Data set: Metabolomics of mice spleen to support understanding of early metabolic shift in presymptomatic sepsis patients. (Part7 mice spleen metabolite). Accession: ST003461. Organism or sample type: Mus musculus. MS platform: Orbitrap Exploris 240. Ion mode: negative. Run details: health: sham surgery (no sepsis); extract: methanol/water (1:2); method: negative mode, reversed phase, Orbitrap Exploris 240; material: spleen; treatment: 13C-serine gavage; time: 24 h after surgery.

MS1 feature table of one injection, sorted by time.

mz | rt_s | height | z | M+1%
916.460 | 401 | 1.5e5 | 3 | 156
884.438 | 401 | 6.7e4 | - | -
211.018 | 401 | 6.4e4 | - | -
344.183 | 401 | 5.3e4 | - | -
378.065 | 401 | 2.6e5 | - | -
357.165 | 401 | 8.4e4 | - | -
440.035 | 402 | 3.2e5 | 1 | 20
330.204 | 402 | 2.7e5 | - | -
364.188 | 402 | 2.2e5 | - | -
430.006 | 402 | 1.7e5 | - | -
444.197 | 402 | 1.4e5 | - | -
409.106 | 402 | 1.3e5 | - | -
478.181 | 402 | 5.8e4 | - | -
405.251 | 404 | 2.0e5 | - | -
490.181 | 404 | 1.0e5 | - | -
92.920 | 404 | 8.6e4 | - | -
580.772 | 404 | 6.1e4 | 2 | 77
121.029 | 404 | 1.5e5 | - | -
227.104 | 404 | 8.0e4 | - | -
327.118 | 404 | 6.7e4 | - | -
243.135 | 405 | 2.0e5 | - | -
320.162 | 405 | 1.3e5 | - | -
492.197 | 405 | 1.1e5 | - | -
452.238 | 405 | 1.1e5 | - | -
219.845 | 405 | 9.8e4 | - | -
401.241 | 405 | 7.7e4 | - | -
374.222 | 405 | 7.2e4 | - | -
334.178 | 405 | 7.1e4 | - | -
300.136 | 405 | 6.8e4 | - | -
158.082 | 405 | 6.2e4 | - | -
275.105 | 405 | 5.3e4 | - | -
412.050 | 406 | 3.9e5 | - | -
660.279 | 406 | 2.1e5 | 1 | 39
229.874 | 406 | 1.6e5 | - | -
399.261 | 406 | 1.6e5 | 1 | 20
414.046 | 406 | 1.0e5 | - | -
221.843 | 406 | 7.1e4 | - | -
207.012 | 406 | 7.0e4 | - | -
307.130 | 406 | 1.2e5 | - | -
223.902 | 406 | 5.1e4 | - | -
160.842 | 407 | 3.2e5 | - | -
162.839 | 407 | 3.1e5 | - | -
126.881 | 407 | 2.7e5 | - | -
183.848 | 407 | 2.1e5 | - | -
134.865 | 407 | 1.4e5 | - | -
185.845 | 407 | 1.3e5 | - | -
187.861 | 407 | 1.1e5 | - | -
164.836 | 407 | 1.0e5 | - | -
344.219 | 407 | 8.2e4 | - | -
189.858 | 407 | 7.1e4 | - | -
238.858 | 407 | 6.9e4 | - | -
846.379 | 407 | 6.1e4 | - | -
128.878 | 408 | 1.9e5 | - | -
132.868 | 408 | 1.8e5 | - | -
513.255 | 408 | 1.8e5 | 1 | 22
207.837 | 408 | 1.4e5 | - | -
435.238 | 408 | 6.2e4 | - | -
462.257 | 408 | 6.1e4 | - | -
168.836 | 408 | 5.5e4 | - | -
383.230 | 408 | 5.4e4 | - | -
442.217 | 408 | 2.6e5 | 1 | 17
170.871 | 408 | 2.5e5 | - | -
293.114 | 408 | 2.2e5 | - | -
172.868 | 408 | 1.6e5 | - | -
205.840 | 408 | 1.4e5 | - | -
197.902 | 408 | 6.7e4 | - | -
170.833 | 408 | 6.6e4 | - | -
316.167 | 409 | 2.5e5 | 1 | 17
348.156 | 409 | 6.7e4 | - | -
314.209 | 410 | 3.1e5 | - | -
330.204 | 410 | 2.2e5 | - | -
357.214 | 410 | 1.2e5 | 1 | 30
428.202 | 410 | 1.0e5 | - | -
377.041 | 410 | 6.7e4 | - | -
271.065 | 410 | 5.6e4 | - | -
444.197 | 410 | 5.4e4 | - | -
402.021 | 410 | 4.3e5 | 1 | 28
654.236 | 410 | 4.0e5 | - | -
644.208 | 410 | 3.7e5 | - | -
345.143 | 410 | 3.7e5 | 1 | 17
377.081 | 410 | 3.6e5 | - | -
420.083 | 410 | 1.6e5 | - | -
379.081 | 410 | 1.6e5 | - | -
435.056 | 410 | 1.5e5 | - | -
445.068 | 410 | 1.5e5 | - | -
413.131 | 410 | 1.4e5 | - | -
367.052 | 410 | 1.3e5 | - | -
313.133 | 410 | 1.1e5 | - | -
406.084 | 410 | 1.1e5 | - | -
418.084 | 410 | 1.0e5 | - | -
490.065 | 410 | 1.0e5 | - | -
523.011 | 410 | 9.8e4 | - | -
236.979 | 410 | 9.5e4 | - | -
376.073 | 410 | 9.4e4 | - | -
146.961 | 410 | 8.5e4 | - | -
372.214 | 410 | 8.4e4 | - | -
425.027 | 410 | 8.1e4 | - | -
513.056 | 410 | 7.7e4 | - | -
410.054 | 410 | 7.0e4 | - | -
903.999 | 410 | 5.9e4 | - | -
381.076 | 410 | 5.1e4 | - | -
89.024 | 411 | 3.2e5 | - | -
300.193 | 411 | 2.8e5 | - | -
614.239 | 411 | 2.2e5 | - | -
637.246 | 411 | 1.4e5 | - | -
570.221 | 411 | 1.0e5 | - | -
498.341 | 411 | 1.0e5 | - | -
673.313 | 411 | 9.4e4 | - | -
616.237 | 411 | 8.2e4 | - | -
230.140 | 411 | 7.9e4 | - | -
474.239 | 411 | 5.9e4 | - | -
331.036 | 411 | 4.9e4 | - | -
692.255 | 412 | 3.3e5 | 1 | 37
641.258 | 412 | 2.2e5 | - | -
340.224 | 412 | 1.6e5 | - | -
578.263 | 412 | 1.1e5 | 1 | 45
723.185 | 412 | 8.4e4 | 1 | 59
713.157 | 412 | 7.5e4 | - | -
937.458 | 412 | 2.4e5 | 1 | 54
172.098 | 412 | 5.9e4 | - | -
844.446 | 413 | 7.4e4 | - | -
270.971 | 413 | 4.8e4 | - | -
545.252 | 414 | 4.0e5 | 1 | 35
357.128 | 414 | 2.4e5 | - | -
289.141 | 414 | 1.8e5 | - | -
350.151 | 414 | 1.1e5 | - | -
243.135 | 414 | 1.1e5 | - | -
673.820 | 414 | 1.0e5 | 2 | 65
362.209 | 414 | 6.4e4 | - | -
133.907 | 414 | 6.0e4 | - | -
161.850 | 414 | 5.2e4 | - | -
100.934 | 414 | 4.3e5 | - | -
562.268 | 414 | 2.3e5 | 1 | 29
488.066 | 414 | 7.4e4 | - | -
231.871 | 414 | 6.1e4 | - | -
498.094 | 414 | 5.6e4 | - | -
456.063 | 415 | 1.6e5 | - | -
446.034 | 415 | 1.1e5 | - | -
461.089 | 416 | 1.0e5 | - | -
723.336 | 416 | 6.8e4 | - | -
358.198 | 416 | 5.8e4 | - | -
430.160 | 416 | 8.3e4 | - | -
748.848 | 417 | 2.4e5 | 2 | 95
384.175 | 417 | 1.9e5 | - | -
333.178 | 417 | 9.0e4 | - | -
274.166 | 417 | 6.4e4 | - | -
306.159 | 417 | 5.5e4 | - | -
514.325 | 418 | 6.4e4 | - | -
819.324 | 418 | 6.0e4 | 2 | 84
449.254 | 418 | 3.9e5 | 1 | 23
476.273 | 418 | 3.5e5 | 1 | 22
459.283 | 418 | 2.6e5 | 1 | 19
272.162 | 418 | 2.4e5 | - | -
386.155 | 418 | 2.3e5 | - | -
413.277 | 418 | 1.8e5 | - | -
472.260 | 418 | 1.3e5 | - | -
390.019 | 418 | 7.8e4 | - | -
359.089 | 418 | 7.7e4 | - | -
379.990 | 418 | 7.1e4 | - | -
494.155 | 418 | 5.2e4 | - | -
389.162 | 418 | 5.1e4 | - | -
125.873 | 419 | 3.2e5 | - | -
588.344 | 419 | 1.8e5 | - | -
498.330 | 419 | 1.5e5 | - | -
612.322 | 419 | 5.5e4 | - | -
471.207 | 419 | 5.1e4 | - | -
405.235 | 420 | 3.8e5 | 1 | 17
171.066 | 420 | 2.6e5 | - | -
410.228 | 420 | 1.9e5 | - | -
128.878 | 420 | 1.7e5 | - | -
442.165 | 420 | 1.6e5 | - | -
401.223 | 420 | 1.3e5 | - | -
441.157 | 420 | 1.2e5 | - | -
431.128 | 420 | 1.1e5 | - | -
468.113 | 420 | 8.9e4 | - | -
334.177 | 420 | 8.3e4 | - | -
487.162 | 420 | 7.4e4 | - | -
470.110 | 420 | 6.4e4 | - | -
398.160 | 420 | 6.2e4 | - | -
395.152 | 420 | 6.1e4 | - | -
471.168 | 420 | 5.9e4 | - | -
318.192 | 420 | 5.6e4 | - | -
478.141 | 420 | 5.5e4 | - | -
196.025 | 420 | 5.5e4 | - | -
437.162 | 420 | 5.2e4 | - | -
396.159 | 420 | 4.8e4 | - | -
872.956 | 420 | 2.5e5 | 2 | 121
350.151 | 420 | 1.9e5 | - | -
478.215 | 420 | 1.2e5 | - | -
199.043 | 420 | 7.6e4 | - | -
173.082 | 421 | 3.9e5 | - | -
244.985 | 421 | 2.4e5 | - | -
180.989 | 421 | 1.2e5 | - | -
799.371 | 421 | 5.8e4 | 2 | 95
734.850 | 422 | 1.4e5 | 2 | 98
376.224 | 422 | 1.4e5 | - | -
458.213 | 422 | 7.6e4 | - | -
490.217 | 422 | 5.1e4 | - | -
274.112 | 422 | 1.8e5 | - | -
241.054 | 422 | 5.5e4 | - | -
101.981 | 422 | 5.4e4 | - | -
303.102 | 422 | 5.1e4 | - | -
334.036 | 423 | 6.0e4 | - | -
157.087 | 423 | 5.5e4 | - | -
273.146 | 423 | 5.0e4 | - | -
487.306 | 424 | 7.4e4 | - | -
182.989 | 424 | 7.1e4 | - | -
565.323 | 424 | 4.9e4 | - | -
514.325 | 424 | 7.0e4 | - | -
285.080 | 424 | 6.6e4 | - | -
152.978 | 424 | 5.4e4 | - | -
441.308 | 425 | 1.6e5 | - | -
596.292 | 425 | 1.4e5 | - | -
545.295 | 425 | 8.8e4 | - | -
518.276 | 425 | 6.9e4 | - | -
255.088 | 425 | 6.3e4 | - | -
541.283 | 425 | 6.1e4 | - | -
528.304 | 425 | 5.5e4 | - | -
230.986 | 426 | 1.2e5 | - | -
356.255 | 426 | 9.3e4 | - | -
690.276 | 426 | 7.1e4 | - | -
470.248 | 426 | 5.0e4 | - | -
261.134 | 426 | 1.8e5 | - | -
227.093 | 426 | 1.7e5 | - | -
271.166 | 426 | 9.4e4 | - | -
456.233 | 428 | 6.6e4 | - | -
388.245 | 428 | 5.0e4 | - | -
136.863 | 428 | 5.9e4 | - | -
372.214 | 430 | 1.3e5 | - | -
102.933 | 430 | 5.1e4 | - | -
227.894 | 431 | 3.2e5 | - | -
239.093 | 431 | 2.1e5 | - | -
157.899 | 431 | 7.8e4 | - | -
133.907 | 431 | 7.5e4 | - | -
233.861 | 431 | 7.3e4 | - | -
91.912 | 431 | 6.1e4 | - | -
228.846 | 431 | 5.5e4 | - | -
223.902 | 431 | 5.3e4 | - | -
217.866 | 432 | 4.2e5 | - | -
127.870 | 432 | 3.8e5 | - | -
167.928 | 432 | 2.8e5 | - | -
205.840 | 432 | 1.6e5 | - | -
201.889 | 432 | 1.6e5 | - | -
119.908 | 432 | 1.5e5 | - | -
243.890 | 432 | 1.4e5 | - | -
234.924 | 432 | 1.3e5 | - | -
238.875 | 432 | 1.1e5 | - | -
142.914 | 432 | 1.0e5 | - | -
123.902 | 432 | 1.0e5 | - | -
203.886 | 432 | 9.0e4 | - | -
219.863 | 432 | 7.3e4 | - | -
163.847 | 432 | 6.9e4 | - | -
289.934 | 432 | 6.8e4 | - | -
129.867 | 432 | 6.6e4 | - | -
186.904 | 432 | 5.7e4 | - | -
252.916 | 432 | 5.7e4 | - | -
303.913 | 432 | 5.4e4 | - | -
441.309 | 432 | 5.1e4 | - | -
209.834 | 432 | 5.1e4 | - | -
161.850 | 432 | 5.1e4 | - | -
226.892 | 432 | 5.0e4 | - | -
224.895 | 432 | 1.2e5 | - | -
148.879 | 432 | 1.1e5 | - | -
279.905 | 432 | 5.9e4 | - | -
169.925 | 433 | 8.6e4 | - | -
149.887 | 434 | 1.5e5 | - | -
248.904 | 434 | 1.0e5 | - | -
155.874 | 434 | 2.2e5 | - | -
211.098 | 434 | 1.6e5 | - | -
183.005 | 434 | 1.4e5 | - | -
157.872 | 434 | 1.2e5 | - | -
300.939 | 434 | 1.1e5 | - | -
195.874 | 434 | 6.5e4 | - | -
223.902 | 434 | 5.8e4 | - | -
178.880 | 434 | 5.4e4 | - | -
185.082 | 435 | 1.0e5 | - | -
309.963 | 436 | 3.8e5 | 1 | 15
611.414 | 436 | 2.9e5 | 1 | 33
299.935 | 436 | 2.5e5 | - | -
301.932 | 436 | 8.5e4 | - | -
249.032 | 436 | 5.3e4 | - | -
339.956 | 437 | 1.3e5 | - | -
332.020 | 437 | 1.1e5 | - | -
223.028 | 437 | 1.1e5 | - | -
125.097 | 437 | 9.0e4 | - | -
209.079 | 437 | 7.7e4 | - | -
321.991 | 437 | 6.7e4 | - | -
287.022 | 437 | 6.2e4 | - | -
329.927 | 437 | 5.8e4 | - | -
299.096 | 437 | 5.3e4 | - | -
328.025 | 437 | 5.3e4 | - | -
197.963 | 438 | 1.3e5 | - | -
287.107 | 438 | 1.2e5 | - | -
241.119 | 438 | 7.1e4 | - | -
348.051 | 439 | 1.8e5 | - | -
338.023 | 439 | 1.4e5 | - | -
340.019 | 439 | 7.2e4 | - | -
402.261 | 440 | 1.2e5 | - | -
470.249 | 440 | 1.1e5 | - | -
392.232 | 440 | 9.9e4 | - | -
362.031 | 440 | 7.1e4 | - | -
356.255 | 440 | 1.1e5 | - | -
214.145 | 442 | 1.6e5 | - | -
400.170 | 442 | 1.2e5 | - | -
298.214 | 443 | 4.0e5 | 1 | 21
253.192 | 443 | 2.7e5 | 1 | 13
357.196 | 443 | 1.2e5 | - | -
255.062 | 443 | 9.8e4 | - | -
236.096 | 444 | 2.3e5 | - | -
684.413 | 444 | 4.1e5 | 1 | 41
287.198 | 444 | 2.1e5 | - | -
223.028 | 444 | 1.4e5 | - | -
385.961 | 444 | 1.1e5 | - | -
112.989 | 444 | 6.4e4 | - | -
501.330 | 445 | 4.4e5 | 1 | 22
491.301 | 445 | 3.3e5 | 1 | 25
455.324 | 445 | 2.4e5 | 1 | 28
518.320 | 445 | 2.3e5 | 1 | 26
570.321 | 445 | 1.4e5 | - | -
185.082 | 445 | 1.0e5 | - | -
554.393 | 446 | 2.9e5 | 1 | 30
210.077 | 446 | 6.8e4 | - | -
309.101 | 446 | 4.2e5 | 1 | 13
387.239 | 446 | 5.5e4 | - | -
251.129 | 446 | 5.2e4 | - | -
102.933 | 446 | 5.0e4 | - | -
299.026 | 448 | 6.5e4 | - | -
514.307 | 448 | 9.0e4 | - | -
165.979 | 450 | 1.8e5 | - | -
201.113 | 450 | 3.3e5 | - | -
168.103 | 451 | 6.9e4 | - | -
185.118 | 452 | 7.8e4 | - | -
269.085 | 452 | 4.9e4 | - | -
228.160 | 453 | 2.2e5 | - | -
188.951 | 453 | 9.2e4 | - | -
190.948 | 453 | 7.0e4 | - | -
294.065 | 453 | 6.2e4 | - | -
417.213 | 454 | 5.6e4 | - | -
250.976 | 455 | 2.7e5 | - | -
134.988 | 455 | 1.6e5 | - | -
345.155 | 456 | 8.5e4 | - | -
152.035 | 456 | 7.7e4 | - | -
384.861 | 456 | 7.4e4 | - | -
309.101 | 458 | 3.0e5 | - | -
221.082 | 458 | 6.3e4 | - | -
682.402 | 459 | 2.4e5 | 1 | 38
631.404 | 459 | 1.4e5 | - | -
604.385 | 459 | 1.3e5 | - | -
568.409 | 459 | 1.1e5 | - | -
614.414 | 459 | 1.1e5 | - | -
299.198 | 460 | 2.4e5 | - | -
413.192 | 460 | 6.4e4 | - | -
215.129 | 461 | 2.9e5 | - | -
431.229 | 461 | 1.5e5 | - | -
219.952 | 462 | 6.6e4 | - | -
349.867 | 462 | 6.3e4 | - | -
199.134 | 463 | 1.3e5 | - | -
133.907 | 463 | 8.3e4 | - | -
283.101 | 463 | 6.9e4 | - | -
387.099 | 464 | 2.1e5 | - | -
433.104 | 464 | 9.7e4 | - | -
173.118 | 464 | 8.8e4 | - | -
413.975 | 464 | 3.4e5 | 1 | 34
281.027 | 464 | 1.8e5 | - | -
297.047 | 464 | 1.6e5 | - | -
416.207 | 465 | 1.0e5 | - | -
348.220 | 465 | 6.6e4 | - | -
462.805 | 466 | 9.1e4 | - | -
223.901 | 466 | 7.7e4 | - | -
253.145 | 467 | 8.7e4 | - | -
219.951 | 467 | 8.1e4 | - | -
193.087 | 468 | 8.6e4 | - | -
384.935 | 469 | 6.0e4 | - | -
396.960 | 469 | 1.9e5 | - | -
381.987 | 469 | 1.8e5 | - | -
133.907 | 469 | 9.9e4 | - | -
451.970 | 469 | 9.1e4 | - | -
102.934 | 469 | 7.6e4 | - | -
370.003 | 469 | 5.9e4 | - | -
396.891 | 470 | 8.7e4 | - | -
229.144 | 471 | 1.2e5 | - | -
530.866 | 471 | 6.2e4 | - | -
394.890 | 472 | 4.3e5 | - | -
462.877 | 472 | 1.1e5 | - | -
542.822 | 472 | 8.9e4 | - | -
315.181 | 474 | 7.2e4 | - | -
488.238 | 475 | 2.8e5 | 1 | 20
255.929 | 477 | 9.7e4 | - | -
259.872 | 477 | 4.9e4 | - | -
428.070 | 478 | 2.5e5 | - | -
438.099 | 478 | 2.0e5 | - | -
418.041 | 478 | 1.3e5 | - | -
239.067 | 478 | 1.1e5 | - | -
223.134 | 478 | 7.4e4 | - | -
407.169 | 478 | 7.3e4 | - | -
610.810 | 478 | 5.1e4 | - | -
180.067 | 479 | 7.0e4 | - | -
688.753 | 479 | 6.9e4 | - | -
601.762 | 480 | 7.3e4 | - | -
239.129 | 481 | 2.5e5 | - | -
